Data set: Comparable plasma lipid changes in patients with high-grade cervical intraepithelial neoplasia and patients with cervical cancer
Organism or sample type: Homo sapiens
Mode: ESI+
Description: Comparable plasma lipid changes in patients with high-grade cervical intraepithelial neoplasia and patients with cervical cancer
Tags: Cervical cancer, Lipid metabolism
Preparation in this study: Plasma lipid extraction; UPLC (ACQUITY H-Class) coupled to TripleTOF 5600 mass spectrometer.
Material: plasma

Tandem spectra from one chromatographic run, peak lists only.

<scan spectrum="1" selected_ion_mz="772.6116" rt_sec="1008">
<m_z>772.367 772.414 772.465 772.497 772.571 772.599 772.606 772.614 772.622 772.630 772.646 773.050 773.078</m_z>
<intensity>8 8 11 11 27 100 50 69 62 53 35 8 11</intensity>
</scan>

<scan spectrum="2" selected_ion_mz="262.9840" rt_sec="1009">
<m_z>81.050 104.991 132.136 146.910 262.988</m_z>
<intensity>20 40 30 30 100</intensity>
</scan>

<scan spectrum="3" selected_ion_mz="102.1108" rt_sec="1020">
<m_z>58.066 58.070 60.049 60.084 74.099</m_z>
<intensity>18 19 100 78 45</intensity>
</scan>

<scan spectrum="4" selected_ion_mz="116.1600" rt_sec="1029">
<m_z>72.082 74.098</m_z>
<intensity>5 100</intensity>
</scan>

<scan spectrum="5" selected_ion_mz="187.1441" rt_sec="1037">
<m_z>104.993 127.955 127.958 145.096 169.961 169.967 169.972 187.144</m_z>
<intensity>47 29 24 18 76 100 76 53</intensity>
</scan>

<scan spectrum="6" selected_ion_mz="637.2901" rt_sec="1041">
<m_z>59.066 637.289</m_z>
<intensity>39 100</intensity>
</scan>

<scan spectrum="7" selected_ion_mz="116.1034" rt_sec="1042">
<m_z>72.082 74.099</m_z>
<intensity>5 100</intensity>
</scan>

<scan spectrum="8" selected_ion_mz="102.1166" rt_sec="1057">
<m_z>58.067 60.047 60.085 74.098 74.103</m_z>
<intensity>22 100 95 46 24</intensity>
</scan>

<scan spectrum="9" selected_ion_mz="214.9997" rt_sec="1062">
<m_z>59.062 59.070 131.077 156.944 156.949 156.954 173.124 214.998 215.002</m_z>
<intensity>37 21 10 21 21 21 10 84 100</intensity>
</scan>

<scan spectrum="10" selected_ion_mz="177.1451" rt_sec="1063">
<m_z>59.050 59.064 101.092 101.096 101.102 117.091 149.021 149.028 159.141 177.146</m_z>
<intensity>80 13 33 33 27 13 40 20 13 100</intensity>
</scan>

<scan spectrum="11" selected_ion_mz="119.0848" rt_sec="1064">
<m_z>59.061 60.048 87.105 91.054 91.060 119.081 119.084 119.089</m_z>
<intensity>8 23 8 46 31 46 100 50</intensity>
</scan>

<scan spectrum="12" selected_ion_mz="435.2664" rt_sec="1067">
<m_z>59.061 179.020 377.119 435.269</m_z>
<intensity>9 14 9 100</intensity>
</scan>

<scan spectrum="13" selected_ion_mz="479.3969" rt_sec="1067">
<m_z>88.111 88.113 89.113 421.258 479.397 479.404</m_z>
<intensity>75 41 16 16 100 50</intensity>
</scan>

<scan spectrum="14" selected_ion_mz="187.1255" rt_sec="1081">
<m_z>59.055 88.022 104.989 127.089 145.094 145.099 145.104 169.963 187.125 187.129</m_z>
<intensity>3 13 6 6 19 19 10 10 100 39</intensity>
</scan>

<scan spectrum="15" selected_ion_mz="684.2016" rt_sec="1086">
<m_z>157.082 341.015 343.776 355.077 429.070 430.127 472.205 569.249 622.096 622.255 622.886 623.962 679.540 684.200 684.211</m_z>
<intensity>4 4 4 4 4 4 4 4 4 4 4 4 4 100 64</intensity>
</scan>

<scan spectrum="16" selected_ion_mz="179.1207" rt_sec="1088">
<m_z>59.063 59.075 72.044 72.050 73.036 89.059 92.060 94.962 98.982 117.128 119.047 120.052 120.982 136.025 137.028 137.067 179.120 179.124</m_z>
<intensity>5 5 5 5 5 5 5 5 5 5 5 11 5 5 5 5 78 100</intensity>
</scan>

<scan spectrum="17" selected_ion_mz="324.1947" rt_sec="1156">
<m_z>149.019 205.082 223.101 238.912 279.147 279.156 279.163 279.168 279.184 307.206 307.238 324.193 324.198</m_z>
<intensity>29 29 20 20 39 51 100 39 20 20 20 90 80</intensity>
</scan>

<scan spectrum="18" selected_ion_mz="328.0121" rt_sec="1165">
<m_z>174.990 250.994 252.000 252.013 265.950 279.222 311.254</m_z>
<intensity>48 32 65 48 32 32 100</intensity>
</scan>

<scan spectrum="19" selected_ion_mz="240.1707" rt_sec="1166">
<m_z>68.048 89.063 127.081 127.089 180.978 198.091 223.152 240.168</m_z>
<intensity>20 39 39 100 80 39 39 61</intensity>
</scan>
